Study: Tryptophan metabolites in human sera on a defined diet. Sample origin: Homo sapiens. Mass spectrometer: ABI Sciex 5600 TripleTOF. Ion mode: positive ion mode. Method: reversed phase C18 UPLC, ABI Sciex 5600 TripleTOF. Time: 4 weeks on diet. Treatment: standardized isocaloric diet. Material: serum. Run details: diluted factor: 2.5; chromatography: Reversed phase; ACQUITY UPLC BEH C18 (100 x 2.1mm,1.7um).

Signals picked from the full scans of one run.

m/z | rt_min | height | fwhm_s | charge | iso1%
100.940 | 2.76 | 6.1e1 | 32 | - | -
111.090 | 2.76 | 6.0e1 | 57 | - | -
236.197 | 2.76 | 5.2e1 | 14 | - | -
353.354 | 2.80 | 5.4e2 | 11 | - | -
118.096 | 2.80 | 5.1e2 | 16 | - | -
97.975 | 2.80 | 4.7e2 | 37 | - | -
143.972 | 2.80 | 4.4e2 | 37 | - | -
335.165 | 2.80 | 3.9e2 | 9 | - | -
194.138 | 2.80 | 3.2e2 | 11 | - | -
113.972 | 2.80 | 3.1e2 | 37 | - | -
210.947 | 2.80 | 3.1e2 | 11 | - | -
127.050 | 2.80 | 2.9e2 | 25 | - | -
371.144 | 2.80 | 2.8e2 | 14 | - | -
156.114 | 2.80 | 2.8e2 | 9 | - | -
236.964 | 2.80 | 2.3e2 | 14 | - | -
141.080 | 2.80 | 2.2e2 | 11 | - | -
157.099 | 2.80 | 2.1e2 | 14 | - | -
206.105 | 2.80 | 1.9e2 | 7 | - | -
197.147 | 2.80 | 1.8e2 | 18 | - | -
372.144 | 2.80 | 1.6e2 | 9 | - | -
199.129 | 2.80 | 1.6e2 | 16 | - | -
140.000 | 2.80 | 1.2e2 | 18 | - | -
155.194 | 2.80 | 1.2e2 | 21 | - | -
234.007 | 2.80 | 1.1e2 | 18 | - | -
171.083 | 2.80 | 1.1e2 | 16 | - | -
113.043 | 2.80 | 1.1e2 | 34 | - | -
216.149 | 2.80 | 1.1e2 | 18 | - | -
163.957 | 2.80 | 8.5e1 | 25 | - | -
132.015 | 2.80 | 8.4e1 | 28 | - | -
123.092 | 2.80 | 8.1e1 | 21 | - | -
102.020 | 2.80 | 7.4e1 | 28 | - | -
85.948 | 2.80 | 7.3e1 | 131 | - | -
137.144 | 2.84 | 3.0e1 | 25 | - | -
204.029 | 2.88 | 6.4e2 | 14 | - | -
156.001 | 2.88 | 3.7e2 | 9 | - | -
143.049 | 2.88 | 3.0e2 | 12 | - | -
161.027 | 2.88 | 1.5e2 | 12 | - | -
167.125 | 2.88 | 5.5e1 | 23 | - | -
100.120 | 2.92 | 4.5e2 | 9 | - | -
108.090 | 2.92 | 4.8e1 | 30 | - | -
141.972 | 2.95 | 4.7e2 | 39 | - | -
124.976 | 2.95 | 4.5e2 | 9 | - | -
187.078 | 2.95 | 4.3e2 | 9 | - | -
208.965 | 2.95 | 3.9e2 | 11 | - | -
114.981 | 2.95 | 3.6e2 | 9 | - | -
156.981 | 2.95 | 3.5e2 | 11 | - | -
140.105 | 2.95 | 3.2e2 | 39 | - | -
159.979 | 2.95 | 3.0e2 | 25 | - | -
141.995 | 2.95 | 2.6e2 | 18 | - | -
130.062 | 2.95 | 2.6e2 | 9 | - | -
177.965 | 2.95 | 2.5e2 | 12 | - | -
90.953 | 2.95 | 2.4e2 | 14 | - | -
297.290 | 2.95 | 2.3e2 | 14 | - | -
86.103 | 2.95 | 2.2e2 | 16 | - | -
149.106 | 2.95 | 2.1e2 | 60 | - | -
229.091 | 2.95 | 2.1e2 | 11 | - | -
104.079 | 2.95 | 1.8e2 | 16 | - | -
107.959 | 2.95 | 1.8e2 | 25 | - | -
154.103 | 2.95 | 1.8e2 | 16 | - | -
99.051 | 2.95 | 1.7e2 | 9 | - | -
113.118 | 2.95 | 1.6e2 | 11 | - | -
225.142 | 2.95 | 1.6e2 | 23 | - | -
96.052 | 2.95 | 1.5e2 | 16 | - | -
131.129 | 2.95 | 1.5e2 | 16 | - | -
122.975 | 2.95 | 1.4e2 | 34 | - | -
101.972 | 2.95 | 1.4e2 | 64 | - | -
193.938 | 2.95 | 1.4e2 | 16 | - | -
217.881 | 2.95 | 1.3e2 | 12 | - | -
159.129 | 2.95 | 1.1e2 | 9 | - | -
155.124 | 2.95 | 1.1e2 | 21 | - | -
161.113 | 2.95 | 7.7e1 | 30 | - | -
102.099 | 2.95 | 7.6e1 | 34 | - | -
185.145 | 2.95 | 4.1e1 | 25 | - | -
239.116 | 2.99 | 9.8e1 | 18 | - | -
82.020 | 2.99 | 5.2e1 | 41 | - | -
256.290 | 2.99 | 4.8e1 | 16 | - | -
313.176 | 3.03 | 2.1e2 | 44 | - | -
209.960 | 3.03 | 7.7e1 | 39 | - | -
381.329 | 3.03 | 5.9e1 | 16 | - | -
177.072 | 3.03 | 5.9e1 | 25 | - | -
186.166 | 3.03 | 4.8e1 | 21 | - | -
91.061 | 3.07 | 5.4e2 | 9 | - | -
171.080 | 3.07 | 4.2e2 | 11 | - | -
113.069 | 3.07 | 2.1e2 | 9 | - | -
141.068 | 3.07 | 1.7e2 | 9 | - | -
158.098 | 3.07 | 1.4e2 | 37 | - | -
209.114 | 3.07 | 6.4e1 | 25 | - | -
105.078 | 3.07 | 4.4e1 | 39 | - | -
181.065 | 3.11 | 2.0e2 | 14 | - | -
274.124 | 3.15 | 1.6e2 | 14 | - | -
292.136 | 3.15 | 1.4e2 | 11 | - | -
223.084 | 3.15 | 1.0e2 | 34 | - | -
184.116 | 3.15 | 8.2e1 | 34 | - | -
273.201 | 3.15 | 6.0e1 | 41 | - | -
243.911 | 3.15 | 4.9e1 | 23 | - | -
85.109 | 3.15 | 3.8e1 | 23 | - | -
131.962 | 3.18 | 4.5e1 | 16 | - | -
185.099 | 3.22 | 6.9e2 | 18 | - | -
187.113 | 3.22 | 4.4e2 | 7 | - | -
149.074 | 3.22 | 2.7e2 | 14 | - | -
121.075 | 3.22 | 2.2e2 | 11 | - | -
173.096 | 3.26 | 3.9e2 | 12 | - | -
109.073 | 3.26 | 3.9e2 | 9 | - | -
127.087 | 3.26 | 3.4e2 | 14 | - | -
111.053 | 3.26 | 2.6e2 | 12 | - | -
190.952 | 3.26 | 2.4e2 | 55 | - | -
185.004 | 3.26 | 1.7e2 | 16 | - | -
139.015 | 3.26 | 1.0e2 | 7 | - | -
111.972 | 3.26 | 9.0e1 | 16 | - | -
216.145 | 3.26 | 8.0e1 | 18 | - | -
100.047 | 3.26 | 7.0e1 | 18 | - | -
91.512 | 3.26 | 4.9e1 | 14 | - | -
197.149 | 3.30 | 3.5e2 | 7 | - | -
141.104 | 3.30 | 2.8e2 | 9 | - | -
81.075 | 3.30 | 1.3e2 | 16 | - | -
224.093 | 3.30 | 4.0e1 | 39 | - | -
68.998 | 3.30 | 3.7e1 | 76 | - | -
136.074 | 3.34 | 5.0e2 | 44 | - | -
129.081 | 3.34 | 4.4e2 | 14 | - | -
127.050 | 3.34 | 3.4e2 | 11 | - | -
225.282 | 3.34 | 3.0e2 | 9 | - | -
391.330 | 3.34 | 2.8e2 | 21 | - | -
341.132 | 3.34 | 2.7e2 | 18 | - | -
140.105 | 3.34 | 2.6e2 | 14 | - | -
132.078 | 3.34 | 2.5e2 | 9 | - | -
135.056 | 3.34 | 2.4e2 | 11 | - | -
194.137 | 3.34 | 2.1e2 | 48 | - | -
213.140 | 3.34 | 2.0e2 | 14 | - | -
275.919 | 3.34 | 1.9e2 | 37 | - | -
355.154 | 3.34 | 1.7e2 | 16 | - | -
156.116 | 3.34 | 1.6e2 | 9 | - | -
168.117 | 3.34 | 1.6e2 | 14 | - | -
98.992 | 3.34 | 1.6e2 | 51 | - | -
383.341 | 3.34 | 1.5e2 | 18 | - | -
128.079 | 3.34 | 1.5e2 | 21 | - | -
97.073 | 3.34 | 1.5e2 | 18 | - | -
199.078 | 3.34 | 1.4e2 | 14 | - | -
131.980 | 3.34 | 1.4e2 | 34 | - | -
239.261 | 3.34 | 1.2e2 | 9 | - | -
153.107 | 3.34 | 1.1e2 | 14 | - | -
121.111 | 3.34 | 1.1e2 | 37 | - | -
146.948 | 3.34 | 1.1e2 | 9 | - | -
227.962 | 3.34 | 1.0e2 | 14 | - | -
125.107 | 3.34 | 9.9e1 | 37 | - | -
197.101 | 3.34 | 9.7e1 | 14 | - | -
268.996 | 3.34 | 9.5e1 | 34 | - | -
234.115 | 3.34 | 9.1e1 | 25 | - | -
245.919 | 3.34 | 8.5e1 | 30 | - | -
128.118 | 3.34 | 8.4e1 | 14 | - | -
163.956 | 3.34 | 8.2e1 | 30 | - | -
155.195 | 3.34 | 8.0e1 | 30 | - | -
124.098 | 3.34 | 7.7e1 | 30 | - | -
124.050 | 3.34 | 7.7e1 | 14 | - | -
135.094 | 3.34 | 7.5e1 | 23 | - | -
101.032 | 3.34 | 7.4e1 | 25 | - | -
107.094 | 3.34 | 7.2e1 | 62 | - | -
99.955 | 3.34 | 6.9e1 | 14 | - | -
97.036 | 3.34 | 6.8e1 | 16 | - | -
115.097 | 3.34 | 6.4e1 | 21 | - | -
200.149 | 3.34 | 5.6e1 | 14 | - | -
100.940 | 3.34 | 5.0e1 | 51 | - | -
102.064 | 3.34 | 4.8e1 | 30 | - | -
179.124 | 3.34 | 4.2e1 | 14 | - | -
139.088 | 3.38 | 5.4e2 | 11 | - | -
157.099 | 3.38 | 4.9e2 | 9 | - | -
55.937 | 3.38 | 1.6e2 | 55 | - | -
93.077 | 3.38 | 1.5e2 | 21 | - | -
111.090 | 3.38 | 1.1e2 | 16 | - | -
135.129 | 3.38 | 8.4e1 | 25 | - | -
168.090 | 3.38 | 7.3e1 | 11 | - | -
94.072 | 3.38 | 6.8e1 | 92 | - | -
81.023 | 3.38 | 6.0e1 | 25 | - | -
70.070 | 3.38 | 4.8e1 | 21 | - | -
80.029 | 3.38 | 4.6e1 | 25 | - | -
75.049 | 3.38 | 4.5e1 | 25 | - | -
103.047 | 3.38 | 4.4e1 | 21 | - | -
88.082 | 3.38 | 3.5e1 | 30 | - | -
353.357 | 3.41 | 5.0e2 | 23 | - | -
210.945 | 3.41 | 3.5e2 | 18 | - | -
167.087 | 3.41 | 2.6e2 | 34 | - | -
221.175 | 3.41 | 2.6e2 | 18 | - | -
153.141 | 3.41 | 2.3e2 | 16 | - | -
177.965 | 3.41 | 2.2e2 | 21 | - | -
274.044 | 3.41 | 2.0e2 | 14 | - | -
117.969 | 3.41 | 1.9e2 | 23 | - | -
136.934 | 3.41 | 1.8e2 | 28 | - | -
202.129 | 3.41 | 1.6e2 | 16 | - | -
101.068 | 3.41 | 1.5e2 | 11 | - | -
202.972 | 3.41 | 1.4e2 | 34 | - | -
171.094 | 3.41 | 1.3e2 | 23 | - | -
169.108 | 3.41 | 1.3e2 | 25 | - | -
351.345 | 3.41 | 1.3e2 | 16 | - | -
142.098 | 3.41 | 1.1e2 | 25 | - | -
161.985 | 3.41 | 9.9e1 | 18 | - | -
132.016 | 3.41 | 9.0e1 | 11 | - | -
227.164 | 3.41 | 8.4e1 | 11 | - | -
464.491 | 3.41 | 8.4e1 | 21 | - | -
123.127 | 3.41 | 7.4e1 | 25 | - | -
143.120 | 3.41 | 7.2e1 | 53 | - | -
163.091 | 3.41 | 7.1e1 | 16 | - | -
154.980 | 3.41 | 5.6e1 | 23 | - | -
133.040 | 3.41 | 5.1e1 | 23 | - | -
158.132 | 3.45 | 4.1e2 | 11 | - | -
170.097 | 3.45 | 1.1e2 | 32 | - | -
223.087 | 3.45 | 7.0e1 | 34 | - | -
85.001 | 3.45 | 3.9e1 | 28 | - | -
195.141 | 3.49 | 4.3e2 | 16 | - | -
187.077 | 3.49 | 2.6e2 | 11 | - | -
220.136 | 3.49 | 2.5e2 | 21 | - | -
155.098 | 3.49 | 2.4e2 | 14 | - | -
200.096 | 3.49 | 2.2e2 | 14 | - | -
64.000 | 3.49 | 2.1e2 | 14 | - | -
270.921 | 3.49 | 1.7e2 | 25 | - | -
212.995 | 3.49 | 1.5e2 | 23 | - | -
197.935 | 3.49 | 1.3e2 | 14 | - | -
115.063 | 3.49 | 1.0e2 | 21 | - | -
195.933 | 3.53 | 4.7e2 | 90 | - | -
369.393 | 3.53 | 1.2e2 | 21 | - | -
158.095 | 3.53 | 9.3e1 | 12 | - | -
392.333 | 3.53 | 8.9e1 | 48 | - | -
199.192 | 3.53 | 6.0e1 | 23 | - | -
141.177 | 3.53 | 5.9e1 | 37 | - | -
201.978 | 3.53 | 5.7e1 | 21 | - | -
189.026 | 3.53 | 4.9e1 | 28 | - | -
371.143 | 3.61 | 1.9e2 | 14 | - | -
367.342 | 3.61 | 1.1e2 | 14 | - | -
179.088 | 3.61 | 9.9e1 | 37 | - | -
170.134 | 3.61 | 9.5e1 | 46 | - | -
182.978 | 3.61 | 9.3e1 | 18 | - | -
279.192 | 3.61 | 8.0e1 | 16 | - | -
191.955 | 3.61 | 6.7e1 | 25 | - | -
160.149 | 3.61 | 4.8e1 | 16 | - | -
83.066 | 3.61 | 3.0e1 | 23 | - | -
205.106 | 3.64 | 2.2e2 | 11 | - | -
121.038 | 3.64 | 1.5e2 | 12 | - | -
313.178 | 3.64 | 1.4e2 | 12 | - | -
355.107 | 3.64 | 1.3e2 | 16 | - | -
384.343 | 3.64 | 1.0e2 | 21 | - | -
234.118 | 3.64 | 9.0e1 | 16 | - | -
238.966 | 3.64 | 6.7e1 | 30 | - | -
171.117 | 3.64 | 6.6e1 | 39 | - | -
151.936 | 3.64 | 4.4e1 | 25 | - | -
465.502 | 3.68 | 1.3e2 | 16 | - | -
241.179 | 3.68 | 7.8e1 | 28 | - | -
253.206 | 3.68 | 6.2e1 | 14 | - | -
242.281 | 3.68 | 5.9e1 | 16 | - | -
140.977 | 3.68 | 5.3e1 | 14 | - | -
123.091 | 3.68 | 5.0e1 | 18 | - | -
167.048 | 3.68 | 4.6e1 | 14 | - | -
131.940 | 3.68 | 4.6e1 | 25 | - | -
126.976 | 3.72 | 2.1e2 | 55 | - | -
73.070 | 3.72 | 7.3e1 | 23 | - | -
162.011 | 3.72 | 6.8e1 | 14 | - | -
133.941 | 3.72 | 5.2e1 | 32 | - | -
133.113 | 3.72 | 3.9e1 | 21 | - | -
122.069 | 3.72 | 3.1e1 | 23 | - | -
166.102 | 3.76 | 5.4e2 | 11 | - | -
165.071 | 3.76 | 1.9e2 | 18 | - | -
132.114 | 3.76 | 1.8e2 | 9 | - | -
193.141 | 3.76 | 1.3e2 | 99 | - | -
174.130 | 3.76 | 1.3e2 | 23 | - | -
61.012 | 3.76 | 1.3e2 | 14 | - | -
152.085 | 3.76 | 1.2e2 | 11 | - | -
217.884 | 3.76 | 1.1e2 | 21 | - | -
100.120 | 3.76 | 1.0e2 | 23 | - | -
172.112 | 3.76 | 9.7e1 | 30 | - | -
327.114 | 3.76 | 9.7e1 | 16 | - | -
171.164 | 3.76 | 9.6e1 | 25 | - | -
355.148 | 3.76 | 9.6e1 | 25 | - | -
108.054 | 3.76 | 9.2e1 | 18 | - | -
127.088 | 3.76 | 8.3e1 | 11 | - | -
160.111 | 3.76 | 7.7e1 | 39 | - | -
121.075 | 3.76 | 7.3e1 | 23 | - | -
230.126 | 3.76 | 7.2e1 | 34 | - | -
155.121 | 3.76 | 7.0e1 | 16 | - | -
218.950 | 3.76 | 6.4e1 | 14 | - | -
125.996 | 3.76 | 6.3e1 | 16 | - | -
236.964 | 3.80 | 1.8e2 | 23 | - | -
144.995 | 3.80 | 3.9e1 | 23 | - | -
183.117 | 3.84 | 8.4e1 | 18 | - | -
195.121 | 3.87 | 4.6e2 | 11 | - | -
181.104 | 3.87 | 4.2e2 | 9 | - | -
239.114 | 3.87 | 3.3e2 | 16 | - | -
275.141 | 3.87 | 2.3e2 | 7 | - | -
135.093 | 3.87 | 1.3e2 | 14 | - | -
153.105 | 3.87 | 1.1e2 | 14 | - | -
103.965 | 3.87 | 5.0e1 | 85 | - | -
137.073 | 3.91 | 3.4e2 | 28 | - | -
236.967 | 3.91 | 3.3e2 | 46 | - | -
219.196 | 3.91 | 3.3e2 | 12 | - | -
313.178 | 3.91 | 2.9e2 | 12 | - | -
139.088 | 3.91 | 2.8e2 | 12 | - | -
110.068 | 3.91 | 2.7e2 | 9 | - | -
203.073 | 3.91 | 2.3e2 | 12 | - | -
279.122 | 3.91 | 2.3e2 | 37 | - | -
139.123 | 3.91 | 1.8e2 | 16 | - | -
126.066 | 3.91 | 1.7e2 | 30 | - | -
104.017 | 3.91 | 1.4e2 | 12 | - | -
126.971 | 3.91 | 1.3e2 | 23 | - | -
234.007 | 3.91 | 1.3e2 | 39 | - | -
116.981 | 3.91 | 1.2e2 | 12 | - | -
182.102 | 3.91 | 1.2e2 | 18 | - | -
102.099 | 3.91 | 1.1e2 | 21 | - | -
143.094 | 3.91 | 1.1e2 | 46 | - | -
152.084 | 3.91 | 1.1e2 | 7 | - | -
297.292 | 3.91 | 1.1e2 | 12 | - | -
258.916 | 3.91 | 9.9e1 | 64 | - | -
84.003 | 3.91 | 8.7e1 | 53 | - | -
115.948 | 3.91 | 8.4e1 | 12 | - | -
85.035 | 3.91 | 6.8e1 | 12 | - | -
131.128 | 3.91 | 6.6e1 | 44 | - | -
82.019 | 3.91 | 6.3e1 | 30 | - | -
139.051 | 3.91 | 4.3e1 | 30 | - | -
70.996 | 3.91 | 4.1e1 | 48 | - | -
261.159 | 4.03 | 1.2e2 | 53 | - | -
112.085 | 4.03 | 8.4e1 | 85 | - | -
197.101 | 4.03 | 8.1e1 | 30 | - | -
81.022 | 4.03 | 4.4e1 | 41 | - | -
81.076 | 4.10 | 5.6e2 | 9 | - | -
79.060 | 4.10 | 5.1e2 | 14 | - | -
125.071 | 4.10 | 3.2e2 | 14 | - | -
201.131 | 4.10 | 3.0e2 | 18 | - | -
113.069 | 4.10 | 1.4e2 | 18 | - | -
230.125 | 4.10 | 1.0e2 | 23 | - | -
134.079 | 4.10 | 9.0e1 | 23 | - | -
146.132 | 4.10 | 7.0e1 | 18 | - | -
127.086 | 4.14 | 1.5e2 | 23 | - | -
213.097 | 4.18 | 5.2e2 | 14 | - | -
87.051 | 4.18 | 1.9e2 | 12 | - | -
126.975 | 4.18 | 1.8e2 | 18 | - | -
171.165 | 4.18 | 9.7e1 | 18 | - | -
121.075 | 4.18 | 5.5e1 | 18 | - | -
281.082 | 4.18 | 5.0e1 | 18 | - | -
88.082 | 4.18 | 4.6e1 | 44 | - | -
75.049 | 4.18 | 3.9e1 | 18 | - | -
231.202 | 4.22 | 3.6e2 | 11 | - | -
181.102 | 4.22 | 2.0e2 | 14 | - | -
234.008 | 4.22 | 1.9e2 | 11 | - | -
157.099 | 4.22 | 1.7e2 | 14 | - | -
384.345 | 4.22 | 1.6e2 | 18 | - | -
220.204 | 4.22 | 1.5e2 | 41 | - | -
116.984 | 4.22 | 1.5e2 | 18 | - | -
221.138 | 4.22 | 1.4e2 | 44 | - | -
125.997 | 4.22 | 1.4e2 | 9 | - | -
195.139 | 4.22 | 1.3e2 | 16 | - | -
184.902 | 4.22 | 1.2e2 | 23 | - | -
143.093 | 4.22 | 1.2e2 | 14 | - | -
215.113 | 4.22 | 1.2e2 | 11 | - | -
101.948 | 4.22 | 1.1e2 | 28 | - | -
193.940 | 4.22 | 1.1e2 | 14 | - | -
150.141 | 4.22 | 1.0e2 | 14 | - | -
253.208 | 4.22 | 1.0e2 | 21 | - | -
154.983 | 4.22 | 1.0e2 | 23 | - | -
101.069 | 4.22 | 7.2e1 | 9 | - | -
102.063 | 4.22 | 5.1e1 | 28 | - | -
153.105 | 4.26 | 3.9e2 | 11 | - | -
195.969 | 4.26 | 4.8e1 | 32 | - | -
135.092 | 4.30 | 2.1e2 | 9 | - | -
156.117 | 4.33 | 5.8e2 | 9 | - | -
139.087 | 4.33 | 3.1e2 | 9 | - | -
283.206 | 4.33 | 2.7e2 | 12 | - | -
328.270 | 4.33 | 1.3e2 | 9 | - | -
174.130 | 4.37 | 1.3e2 | 11 | - | -
191.956 | 4.37 | 1.0e2 | 25 | - | -
158.018 | 4.37 | 9.1e1 | 69 | - | -
176.109 | 4.37 | 7.8e1 | 14 | - | -
239.263 | 4.37 | 7.7e1 | 11 | - | -
178.141 | 4.37 | 6.6e1 | 21 | - | -
129.983 | 4.37 | 5.1e1 | 23 | - | -
201.031 | 4.41 | 1.1e2 | 18 | - | -
98.068 | 4.41 | 5.8e1 | 85 | - | -
68.998 | 4.41 | 4.1e1 | 18 | - | -
56.014 | 4.41 | 4.0e1 | 51 | - | -
139.021 | 4.45 | 2.7e2 | 14 | - | -
279.197 | 4.45 | 2.7e2 | 21 | - | -
209.139 | 4.45 | 1.7e2 | 9 | - | -
171.014 | 4.45 | 1.4e2 | 9 | - | -
223.086 | 4.45 | 1.1e2 | 14 | - | -
221.177 | 4.45 | 1.1e2 | 9 | - | -
196.931 | 4.45 | 9.7e1 | 32 | - | -
185.107 | 4.45 | 9.5e1 | 18 | - | -
155.017 | 4.45 | 9.1e1 | 16 | - | -
194.102 | 4.45 | 8.7e1 | 14 | - | -
193.936 | 4.45 | 8.7e1 | 18 | - | -
118.948 | 4.45 | 7.6e1 | 18 | - | -
143.949 | 4.45 | 5.0e1 | 23 | - | -
206.108 | 4.45 | 4.5e1 | 14 | - | -
79.005 | 4.45 | 4.3e1 | 23 | - | -
183.131 | 4.45 | 4.1e1 | 18 | - | -
197.148 | 4.49 | 7.0e2 | 9 | - | -
137.108 | 4.49 | 3.3e2 | 16 | - | -
155.122 | 4.49 | 3.2e2 | 9 | - | -
161.028 | 4.49 | 1.8e2 | 21 | - | -
167.085 | 4.49 | 1.7e2 | 7 | - | -
109.110 | 4.49 | 1.5e2 | 21 | - | -
152.085 | 4.49 | 8.9e1 | 25 | - | -
218.950 | 4.49 | 7.5e1 | 18 | - | -
132.975 | 4.49 | 6.2e1 | 11 | - | -
70.996 | 4.49 | 5.3e1 | 30 | - | -
151.936 | 4.49 | 5.1e1 | 18 | - | -
